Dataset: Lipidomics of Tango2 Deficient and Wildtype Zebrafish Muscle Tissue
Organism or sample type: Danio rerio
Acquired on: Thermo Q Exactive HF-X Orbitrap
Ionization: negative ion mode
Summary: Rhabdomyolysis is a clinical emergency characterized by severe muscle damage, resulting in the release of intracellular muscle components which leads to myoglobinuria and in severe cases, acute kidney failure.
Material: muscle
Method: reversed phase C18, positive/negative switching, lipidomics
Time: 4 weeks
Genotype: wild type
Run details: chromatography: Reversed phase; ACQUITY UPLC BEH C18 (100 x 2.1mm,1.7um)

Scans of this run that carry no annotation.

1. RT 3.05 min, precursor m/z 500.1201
above 50% of base peak: 125.872 427.091
10-50%: 126.881 157.863
below 10%: 60.926 141.866 303.235 305.231 459.994 479.998

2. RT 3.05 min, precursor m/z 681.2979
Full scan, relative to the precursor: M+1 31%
above 50% of base peak: 78.958 213.015 219.091 452.038 453.035
10-50%: 64.023 143.011 285.126 447.138 649.046 653.303 681.297

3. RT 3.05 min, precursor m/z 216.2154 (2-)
above 50% of base peak: 125.872
10-50%: 157.863 172.992
below 10%: 60.812 60.815 66.532 75.600 77.312 77.321 93.626 103.046 121.008 126.881 131.169 145.026 170.871 172.943 176.996 197.003

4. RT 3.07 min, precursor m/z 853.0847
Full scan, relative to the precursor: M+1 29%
above 50% of base peak: 215.067 853.088
10-50%: 60.929 213.015
below 10%: 85.896 147.867 219.199 437.034 696.091 727.421 812.135

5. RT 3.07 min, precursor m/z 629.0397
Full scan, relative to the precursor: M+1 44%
above 50% of base peak: 629.039
below 10%: 60.926 202.878 373.077 501.019 544.833 609.031

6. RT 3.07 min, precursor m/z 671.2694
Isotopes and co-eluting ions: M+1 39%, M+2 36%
above 50% of base peak: 71.028 301.702
10-50%: 54.933 513.611 671.260

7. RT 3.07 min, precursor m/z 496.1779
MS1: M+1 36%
above 50% of base peak: 146.974 190.964
10-50%: 103.919 144.958 277.219 327.943 340.400 379.158

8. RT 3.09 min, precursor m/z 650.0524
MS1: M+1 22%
above 50% of base peak: 215.192 650.050
10-50%: 213.014 435.023
below 10%: 177.179 181.181 208.992 219.155 344.093 348.015 436.022 453.031

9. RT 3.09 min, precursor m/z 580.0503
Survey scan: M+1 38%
above 50% of base peak: 580.050
below 10%: 75.081 78.958 93.859 212.871 224.069 347.026 367.035 491.046 559.036 560.043

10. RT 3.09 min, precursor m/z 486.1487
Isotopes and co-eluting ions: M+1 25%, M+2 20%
above 50% of base peak: 180.936 369.129
10-50%: 103.920 123.901 141.912 148.909 301.704 413.118
below 10%: 96.959 122.894 146.941 178.921 224.151

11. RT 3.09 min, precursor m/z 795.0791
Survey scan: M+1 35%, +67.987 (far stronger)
above 50% of base peak: 60.920 795.077
10-50%: 60.923 213.014 303.815 441.443 565.865 578.490 682.993 701.882

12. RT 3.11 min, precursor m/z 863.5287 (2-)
above 50% of base peak: 217.501 217.528 435.021
10-50%: 144.922 301.697 329.472 475.036 486.962 650.062 681.149 1116.665 1535.201

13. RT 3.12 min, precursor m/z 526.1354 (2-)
above 50% of base peak: 125.872 453.107
10-50%: 126.880 141.868 157.862 215.460
below 10%: 54.555 55.460 60.813 60.816 62.253 90.305 155.884 168.891 329.250

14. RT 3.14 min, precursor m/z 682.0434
above 50% of base peak: 78.958
10-50%: 60.923 143.011 213.015 285.128 453.033 650.056 653.305 654.302 682.050
below 10%: 385.186 447.135 655.892

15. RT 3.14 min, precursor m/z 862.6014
above 50% of base peak: 60.921 213.013 703.078
10-50%: 126.921 218.935 238.910 240.085 247.822 341.117 373.978 479.488

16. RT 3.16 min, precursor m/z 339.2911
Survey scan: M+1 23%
above 50% of base peak: 339.291
below 10%: 70.095 109.864 117.014 183.012 184.020 217.811 252.991 278.986 290.987 295.265 298.990 301.698 318.983

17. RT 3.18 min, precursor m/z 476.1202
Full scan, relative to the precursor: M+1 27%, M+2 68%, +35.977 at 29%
above 50% of base peak: 125.872 403.091
10-50%: 126.880 141.868 157.863 279.233
below 10%: 60.924 68.064 155.883 159.879 168.892 352.403 383.231 425.438 429.975

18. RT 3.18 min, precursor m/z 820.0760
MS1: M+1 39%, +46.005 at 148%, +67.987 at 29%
above 50% of base peak: 215.243 215.270 820.075
10-50%: 636.292

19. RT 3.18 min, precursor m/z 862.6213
above 50% of base peak: 60.920 60.923 213.014 702.589
10-50%: 112.974 312.835 478.219 550.345 702.707

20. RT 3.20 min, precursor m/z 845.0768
above 50% of base peak: 845.069
10-50%: 256.915 485.179 741.035

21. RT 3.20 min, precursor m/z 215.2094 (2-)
above 50% of base peak: 125.872 194.987
10-50%: 60.572 128.995 153.128 157.863 159.043 166.993 182.859 195.007 197.119 219.116
below 10%: 59.013 83.170 110.921 116.996 167.008 187.926

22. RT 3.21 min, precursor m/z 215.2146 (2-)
above 50% of base peak: 125.872
10-50%: 128.995 153.127 157.862 166.992 182.861 194.987 195.006 219.095
below 10%: 53.756 76.039 98.235 116.995 135.828 151.054 159.042 167.009 171.102 175.001 176.059 178.795 182.905 186.998 219.121

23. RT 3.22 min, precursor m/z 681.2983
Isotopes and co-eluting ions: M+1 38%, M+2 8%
above 50% of base peak: 78.958 681.297
10-50%: 213.014 215.824 447.134 453.033 653.302
below 10%: 198.937 285.127 319.156 452.037 638.570

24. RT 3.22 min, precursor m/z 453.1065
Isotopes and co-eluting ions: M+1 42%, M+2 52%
above 50% of base peak: 126.880 453.105
10-50%: 125.872 255.233 256.237
below 10%: 51.938 139.888 142.874 157.862 183.879 213.014 219.023 276.949 392.982 432.992

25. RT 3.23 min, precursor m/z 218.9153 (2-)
above 50% of base peak: 174.990 178.993 198.982 199.000 215.609
10-50%: 60.789 66.985 89.023 94.082 105.078 132.990 142.014 142.993 154.993 160.842 170.987 174.043 175.038 190.991 201.835 215.634
below 10%: 90.105 98.984 134.455

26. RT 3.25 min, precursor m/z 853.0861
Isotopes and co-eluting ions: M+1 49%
above 50% of base peak: 215.058
10-50%: 60.929 853.089
below 10%: 200.072 213.015 573.594

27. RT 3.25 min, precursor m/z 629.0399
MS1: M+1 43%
above 50% of base peak: 629.040
below 10%: 371.876 521.017 609.033

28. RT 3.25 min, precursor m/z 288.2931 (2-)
above 50% of base peak: 288.293
below 10%: 52.379 58.919 60.745 89.960 100.091 105.126 130.793 160.510 160.842 215.936 215.963 238.000 267.990 271.829

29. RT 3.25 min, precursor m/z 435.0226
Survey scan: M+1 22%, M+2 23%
above 50% of base peak: 435.023
below 10%: 78.958 152.995 158.950 215.936 215.963 255.233 306.998 322.277 327.006 347.013 354.981 367.019 374.990 395.008 415.018

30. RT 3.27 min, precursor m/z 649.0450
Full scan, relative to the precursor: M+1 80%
above 50% of base peak: 649.046
10-50%: 215.201 435.022
below 10%: 58.004 64.957 88.977 107.131 213.015 215.175 301.705 320.279 327.006 347.014 367.016 387.026 521.020 580.051 629.036
